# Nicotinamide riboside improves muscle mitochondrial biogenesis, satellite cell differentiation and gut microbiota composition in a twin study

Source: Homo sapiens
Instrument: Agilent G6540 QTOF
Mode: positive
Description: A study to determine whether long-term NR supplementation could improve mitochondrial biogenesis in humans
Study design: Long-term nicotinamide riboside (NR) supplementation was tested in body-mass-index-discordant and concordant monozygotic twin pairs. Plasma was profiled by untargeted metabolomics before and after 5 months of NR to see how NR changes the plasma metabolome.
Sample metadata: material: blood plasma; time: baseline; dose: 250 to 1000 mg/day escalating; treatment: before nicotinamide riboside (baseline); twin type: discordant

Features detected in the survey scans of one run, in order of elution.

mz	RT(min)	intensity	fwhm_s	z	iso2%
180.139	0.85	4.9e2	8	-	-
875.581	0.85	4.2e2	3	-	-
470.387	0.85	3.9e2	6	-	-
105.954	0.86	1.7e3	18	-	-
871.551	0.86	9.5e2	18	-	-
213.195	0.86	7.9e2	5	-	-
213.144	0.86	6.7e2	5	-	-
255.159	0.86	5.6e2	4	-	-
182.154	0.86	5.6e2	6	-	-
90.935	0.86	5.0e2	16	-	-
172.133	0.87	1.9e3	3	-	-
633.256	0.87	1.9e3	6	1	-
227.176	0.87	1.5e3	6	-	-
322.286	0.87	7.5e2	11	-	-
59.060	0.87	5.5e2	12	-	-
277.200	0.87	4.5e2	4	-	-
116.071	0.88	2.1e3	2	-	-
364.341	0.88	2.0e3	20	-	-
138.092	0.88	1.6e3	4	-	-
444.367	0.88	1.3e3	4	-	-
336.321	0.88	1.3e3	19	-	-
537.535	0.88	1.2e3	18	-	-
1358.827	0.88	1.2e3	3	1	65
453.397	0.88	8.5e2	25	-	-
565.567	0.88	5.5e2	7	-	-
845.534	0.88	4.3e2	7	-	-
380.337	0.89	2.2e3	154	-	-
239.149	0.89	1.2e3	6	-	-
600.256	0.89	9.8e2	6	-	-
234.221	0.89	6.1e2	4	-	-
428.381	0.89	5.9e2	13	-	-
196.146	0.89	4.9e2	9	-	-
299.140	0.90	1.6e3	4	-	-
243.135	0.90	1.0e3	13	-	-
707.490	0.90	9.0e2	10	-	-
316.320	0.90	7.4e2	7	-	-
583.376	0.90	5.0e2	6	-	-
224.129	0.90	3.9e2	5	-	-
285.189	0.91	9.4e2	3	-	-
226.183	0.91	8.8e2	8	-	-
622.407	0.91	7.4e2	7	1	-
363.311	0.91	7.3e2	21	-	-
372.274	0.91	5.6e2	21	-	-
838.631	0.91	4.0e2	4	-	-
820.620	0.91	3.9e2	8	-	-
483.409	0.92	1.5e3	43	-	-
435.236	0.92	1.2e3	5	-	-
870.548	0.92	1.1e3	13	-	-
835.662	0.92	1.1e3	4	1	-
803.605	0.92	1.1e3	6	1	-
157.137	0.92	9.3e2	7	-	-
770.600	0.92	8.5e2	7	-	-
364.142	0.92	7.7e2	8	-	-
849.624	0.92	5.8e2	5	-	-
237.233	0.92	5.3e2	5	-	-
620.390	0.92	5.2e2	6	-	-
738.355	0.92	5.0e2	3	-	-
223.216	0.92	4.2e2	9	-	-
888.550	0.92	3.8e2	10	-	-
301.118	0.93	1.8e3	10	-	-
371.327	0.93	1.7e3	4	-	-
833.650	0.93	1.1e3	5	1	-
827.699	0.93	1.1e3	5	-	-
315.135	0.93	9.4e2	3	-	-
312.157	0.93	8.9e2	18	-	-
391.284	0.93	6.8e2	20	-	-
148.111	0.93	6.6e2	13	-	-
236.164	0.93	6.0e2	2	-	-
608.393	0.93	6.0e2	4	-	-
825.684	0.93	5.9e2	4	-	-
454.375	0.93	5.7e2	15	-	-
860.530	0.93	5.2e2	4	-	-
831.631	0.93	5.0e2	5	-	-
462.320	0.93	4.6e2	6	-	-
773.650	0.94	1.6e3	6	1	-
122.081	0.94	1.0e3	4	-	-
707.595	0.94	9.8e2	8	-	-
453.343	0.94	8.7e2	3	-	-
145.097	0.94	8.3e2	2	-	-
266.224	0.94	6.7e2	15	-	-
242.223	0.94	6.4e2	15	-	-
166.122	0.94	5.7e2	7	-	-
325.203	0.94	5.4e2	6	-	-
137.115	0.94	5.2e2	10	-	-
243.206	0.94	5.2e2	12	-	-
851.641	0.94	4.3e2	4	-	-
208.170	0.94	4.1e2	8	-	-
192.138	0.95	1.9e3	14	-	-
771.634	0.95	1.9e3	5	1	-
779.605	0.95	1.3e3	6	-	-
311.314	0.95	1.1e3	37	-	-
496.172	0.95	1.0e3	6	-	-
466.248	0.95	9.5e2	4	-	-
777.593	0.95	9.4e2	4	-	-
337.143	0.95	9.0e2	17	-	-
257.222	0.95	6.8e2	13	-	-
229.144	0.95	6.0e2	4	-	-
203.184	0.95	6.0e2	4	-	-
133.077	0.95	5.8e2	7	-	-
828.683	0.95	5.6e2	4	-	-
425.271	0.95	4.6e2	5	-	-
490.227	0.95	4.3e2	2	-	-
142.096	0.95	4.0e2	7	-	-
595.377	0.95	3.7e2	3	-	-
172.097	0.96	4.4e2	6	-	-
429.340	0.96	4.4e2	6	-	-
337.319	0.96	4.2e2	6	-	-
322.281	0.96	3.9e2	4	-	-
745.619	0.97	1.7e3	4	1	23
451.163	0.97	1.3e3	4	-	-
565.567	0.97	7.3e2	6	-	-
262.252	0.97	5.5e2	7	-	-
198.159	0.97	4.7e2	3	-	-
342.185	0.98	2.0e3	3	2	-
743.605	0.98	1.3e3	5	-	-
195.184	0.98	5.3e2	3	-	-
239.081	0.98	4.4e2	6	-	-
199.109	0.99	2.1e3	3	-	-
330.228	0.99	1.6e3	2	-	-
753.588	0.99	1.5e3	5	1	-
226.179	0.99	1.3e3	7	-	-
312.325	0.99	1.2e3	10	-	-
744.599	0.99	1.0e3	5	-	-
533.443	0.99	6.0e2	7	-	-
200.165	0.99	5.8e2	11	-	-
384.347	1.00	1.7e3	18	1	-
751.574	1.00	1.5e3	4	1	-
116.070	1.00	1.3e3	5	-	-
114.055	1.00	1.1e3	16	-	-
428.338	1.00	1.0e3	19	-	-
331.235	1.00	1.0e3	4	-	-
767.552	1.00	7.6e2	4	-	-
538.541	1.00	6.0e2	8	-	-
365.344	1.00	6.0e2	27	-	-
272.234	1.00	4.0e2	4	-	-
410.291	1.01	1.3e3	3	-	-
100.112	1.01	1.2e3	2	-	-
240.233	1.01	1.0e3	3	-	-
694.468	1.01	8.6e2	4	-	-
345.137	1.01	7.0e2	3	-	-
381.339	1.01	6.7e2	11	-	-
224.176	1.01	4.7e2	8	-	-
181.098	1.01	3.7e2	3	-	-
308.185	1.02	7.7e2	4	-	-
185.075	1.02	4.5e2	5	-	-
741.530	1.03	2.0e3	6	1	28
173.165	1.03	9.7e2	4	-	-
1432.156	1.03	7.6e2	4	1	71
125.000	1.03	6.8e2	5	-	-
237.230	1.03	5.3e2	7	-	-
830.439	1.03	4.8e2	4	-	-
813.615	1.03	4.3e2	4	-	-
826.425	1.03	3.7e2	3	-	-
1404.125	1.04	1.9e3	4	1	-
384.276	1.04	1.9e3	4	1	-
274.201	1.04	1.8e3	4	-	-
699.544	1.04	1.6e3	6	-	-
1402.112	1.04	6.3e2	3	1	-
793.466	1.04	5.6e2	4	-	-
227.129	1.04	4.4e2	3	-	-
573.851	1.04	3.7e2	9	-	-
739.514	1.05	1.2e3	5	1	-
688.545	1.05	1.0e3	6	-	-
615.488	1.05	8.4e2	26	-	-
219.989	1.05	8.1e2	4	-	-
802.492	1.05	7.1e2	5	-	-
672.525	1.05	6.1e2	7	-	-
102.066	1.05	5.9e2	2	-	-
792.463	1.05	5.8e2	5	-	-
195.186	1.05	4.8e2	11	-	-
590.452	1.05	4.3e2	4	-	-
1462.143	1.05	4.1e2	4	-	-
666.436	1.06	8.8e2	5	-	-
398.376	1.06	7.4e2	11	-	-
779.540	1.06	7.3e2	2	-	-
180.066	1.07	2.2e3	4	-	-
723.541	1.07	1.5e3	7	1	-
418.208	1.07	1.2e3	3	-	-
732.552	1.07	1.0e3	9	-	-
1378.110	1.07	9.9e2	2	-	-
700.546	1.07	8.2e2	5	-	-
1376.095	1.07	6.4e2	3	-	-
394.211	1.07	6.0e2	4	-	-
243.209	1.07	5.2e2	5	-	-
244.263	1.07	5.1e2	5	-	-
273.219	1.07	4.9e2	7	-	-
153.102	1.07	4.6e2	4	-	-
325.204	1.07	4.2e2	4	-	-
1459.125	1.07	4.1e2	4	-	-
333.146	1.08	1.1e3	2	-	-
356.191	1.08	9.1e2	3	-	-
562.420	1.08	6.4e2	2	-	-
829.677	1.08	4.9e2	7	1	-
248.167	1.09	1.2e3	4	-	-
370.250	1.09	1.1e3	5	-	-
688.538	1.09	8.9e2	8	-	-
382.258	1.09	7.7e2	3	-	-
713.499	1.09	6.5e2	5	1	-
242.222	1.09	6.4e2	8	-	-
440.382	1.09	5.8e2	6	-	-
196.144	1.09	4.8e2	3	-	-
652.421	1.09	4.4e2	3	-	-
385.354	1.09	4.2e2	4	-	-
794.599	1.09	4.2e2	12	-	-
831.690	1.09	4.0e2	4	-	-
311.204	1.09	3.9e2	2	-	-
185.168	1.09	3.8e2	4	-	-
697.525	1.10	1.4e3	4	1	-
203.063	1.10	7.1e2	5	-	-
266.222	1.10	7.0e2	20	-	-
402.215	1.10	6.4e2	5	-	-
672.522	1.10	5.3e2	13	-	-
440.354	1.10	4.4e2	4	-	-
319.283	1.10	4.2e2	6	-	-
662.529	1.11	1.1e3	4	1	-
695.511	1.11	6.7e2	3	-	-
488.276	1.12	8.7e2	4	1	-
395.324	1.12	5.1e2	6	-	-
480.210	1.12	4.4e2	2	-	-
282.279	1.13	7.2e2	23	-	-
309.298	1.13	5.1e2	9	-	-
434.779	1.13	4.7e2	4	-	-
366.371	1.13	4.4e2	20	-	-
284.185	1.14	2.0e3	6	-	-
472.305	1.14	1.0e3	5	1	-
378.324	1.14	7.0e2	7	-	-
251.183	1.14	4.7e2	13	-	-
272.186	1.15	1.5e3	4	-	-
199.134	1.15	7.5e2	7	-	-
315.264	1.15	6.9e2	3	-	-
588.363	1.15	6.2e2	2	-	-
633.498	1.15	5.7e2	4	-	-
208.133	1.15	5.6e2	6	-	-
498.400	1.15	4.8e2	7	-	-
157.134	1.16	9.3e2	13	-	-
234.221	1.16	7.0e2	15	-	-
316.250	1.16	5.4e2	5	-	-
600.468	1.17	1.2e3	82	-	-
297.252	1.17	8.2e2	4	-	-
174.148	1.17	6.6e2	6	-	-
325.200	1.17	5.9e2	7	-	-
288.221	1.17	4.8e2	6	-	-
309.295	1.17	4.6e2	5	-	-
484.382	1.17	4.5e2	12	-	-
123.055	1.17	3.7e2	4	-	-
302.196	1.18	2.0e3	3	-	-
550.386	1.18	1.9e3	4	1	-
377.326	1.18	1.3e3	41	-	-
100.076	1.18	8.2e2	4	-	-
391.342	1.18	6.8e2	21	-	-
64.016	1.18	6.7e2	6	-	-
116.107	1.18	6.4e2	7	-	-
608.463	1.18	5.8e2	4	-	-
346.259	1.18	5.7e2	7	-	-
74.096	1.18	5.3e2	6	-	-
229.198	1.19	8.2e2	17	-	-
100.112	1.19	6.2e2	7	-	-
708.497	1.19	6.1e2	21	-	-
590.322	1.19	5.7e2	4	-	-
155.117	1.19	5.5e2	13	-	-
675.675	1.19	4.7e2	9	-	-
319.282	1.19	4.0e2	5	-	-
328.210	1.19	3.9e2	6	-	-
676.285	1.20	1.2e3	3	-	-
606.448	1.20	9.3e2	3	-	-
746.571	1.20	4.7e2	10	-	-
372.277	1.20	4.6e2	10	-	-
105.954	1.21	1.7e3	11	-	-
566.322	1.21	1.3e3	4	1	-
582.295	1.21	8.2e2	3	-	-
237.234	1.21	7.2e2	8	-	-
617.466	1.21	6.2e2	4	-	-
312.156	1.21	5.1e2	14	-	-
290.283	1.21	4.2e2	17	-	-
369.348	1.21	3.8e2	5	-	-
584.305	1.21	3.8e2	4	-	-
1067.700	1.22	1.9e3	3	1	-
562.325	1.22	1.9e3	4	1	-
308.295	1.22	1.8e3	37	-	-
613.258	1.22	8.7e2	4	1	63
623.288	1.22	7.9e2	3	-	-
402.285	1.22	7.6e2	3	-	-
170.130	1.22	7.1e2	4	-	-
299.140	1.22	6.9e2	5	-	-
185.165	1.22	5.5e2	11	-	-
347.317	1.22	5.1e2	7	-	-
665.462	1.22	3.7e2	13	-	-
1003.706	1.23	1.6e3	3	-	-
336.316	1.23	1.2e3	16	-	-
580.434	1.23	6.5e2	3	-	-
732.345	1.23	6.3e2	2	-	-
262.253	1.23	5.6e2	16	-	-
440.379	1.23	5.3e2	11	-	-
181.169	1.23	5.1e2	12	-	-
206.191	1.23	4.5e2	10	-	-
1023.672	1.23	3.9e2	2	-	-
721.585	1.23	3.7e2	4	-	-
560.311	1.24	2.1e3	3	1	-
227.174	1.24	2.0e3	7	-	-
1001.694	1.24	1.9e3	2	-	-
595.348	1.24	1.8e3	6	-	-
527.434	1.24	1.5e3	21	-	-
584.473	1.24	1.4e3	20	-	-
504.346	1.24	1.0e3	4	-	-
244.191	1.24	1.0e3	6	-	-
594.486	1.24	9.9e2	4	-	-
242.221	1.24	7.8e2	9	-	-
621.272	1.24	7.2e2	4	-	-
344.231	1.24	5.8e2	4	-	-
300.202	1.24	5.0e2	6	-	-
340.355	1.24	4.0e2	7	-	-
601.471	1.24	4.0e2	7	-	-
203.065	1.25	8.8e2	10	-	-
611.242	1.25	7.6e2	4	-	-
172.099	1.25	4.8e2	7	-	-
578.418	1.26	1.4e3	3	1	-
591.318	1.26	1.4e3	6	1	-
593.332	1.26	1.4e3	4	1	-
719.570	1.26	1.0e3	8	1	-
999.678	1.26	8.7e2	3	1	-
243.135	1.26	8.0e2	9	-	-
408.330	1.26	6.3e2	8	-	-
289.292	1.26	5.8e2	10	-	-
256.174	1.26	5.1e2	9	-	-
288.217	1.26	5.0e2	7	-	-
564.310	1.26	4.4e2	2	-	-
174.126	1.26	4.0e2	4	-	-
558.296	1.27	2.0e3	3	1	-
258.169	1.27	1.8e3	9	-	-
717.554	1.27	9.4e2	6	1	-
619.257	1.27	8.8e2	3	-	-
195.184	1.27	7.7e2	12	-	-
316.322	1.27	7.1e2	19	-	-
532.440	1.27	6.8e2	13	-	-
156.113	1.27	5.5e2	5	-	-
162.128	1.27	5.2e2	7	-	-
234.096	1.27	3.8e2	4	-	-
566.453	1.28	1.3e3	4	-	-
598.385	1.28	1.1e3	4	-	-
596.368	1.28	1.1e3	4	1	-
502.330	1.28	9.9e2	8	-	-
168.122	1.28	9.7e2	15	-	-
199.131	1.28	8.4e2	10	-	-
609.229	1.28	7.4e2	3	-	-
246.206	1.28	5.7e2	6	-	-
137.044	1.28	5.5e2	3	-	-
364.307	1.28	5.5e2	8	-	-
210.163	1.28	5.0e2	6	-	-
428.380	1.28	4.0e2	5	-	-
123.100	1.28	3.7e2	4	-	-
1037.655	1.29	1.2e3	5	-	-
585.230	1.29	1.0e3	4	-	-
590.453	1.29	9.2e2	3	1	-
466.327	1.29	8.4e2	4	-	-
975.675	1.29	7.0e2	3	-	-
601.265	1.29	6.9e2	4	1	-
280.237	1.29	4.6e2	9	-	-
595.255	1.30	1.3e3	4	1	-
128.082	1.30	1.1e3	2	-	-
638.402	1.30	9.0e2	3	-	-
172.170	1.30	7.3e2	3	-	-
587.229	1.30	5.2e2	2	-	-
574.317	1.31	1.0e3	3	-	-
152.071	1.31	4.6e2	5	-	-
989.658	1.32	2.0e3	3	1	-
590.322	1.32	1.3e3	4	-	-
1135.671	1.32	1.1e3	2	1	-
606.294	1.32	9.9e2	4	-	-
167.093	1.32	9.5e2	4	-	-
1061.659	1.32	8.6e2	3	1	-
691.538	1.32	5.2e2	4	-	-
688.520	1.32	5.0e2	20	-	-
283.175	1.32	4.6e2	6	-	-
710.209	1.32	4.4e2	15	-	-
272.186	1.33	1.6e3	3	-	-
582.297	1.33	1.3e3	2	-	-
590.380	1.33	1.2e3	3	-	-
924.014	1.33	4.2e2	22	-	-
585.375	1.33	4.1e2	4	-	-
1116.700	1.33	3.9e2	2	-	-
562.325	1.34	1.8e3	5	1	-
623.290	1.34	5.7e2	4	-	-
584.304	1.34	5.3e2	4	-	-
363.308	1.34	5.1e2	10	-	-
136.048	1.35	1.5e3	4	-	-
776.512	1.35	8.9e2	6	1	-
152.022	1.35	5.7e2	4	-	-
659.514	1.35	5.7e2	9	-	-
256.178	1.35	3.7e2	6	-	-
506.360	1.36	1.8e3	5	1	-
72.044	1.36	6.9e2	2	-	-
585.477	1.36	5.6e2	11	-	-
199.155	1.37	1.0e3	2	-	-
175.988	1.37	9.8e2	4	-	-
1589.052	1.37	9.5e2	2	1	-
1083.669	1.37	5.0e2	4	1	-
396.356	1.37	3.9e2	6	-	-
672.290	1.39	2.0e3	4	1	-
86.096	1.39	1.4e3	2	-	-
292.048	1.39	7.9e2	4	-	-
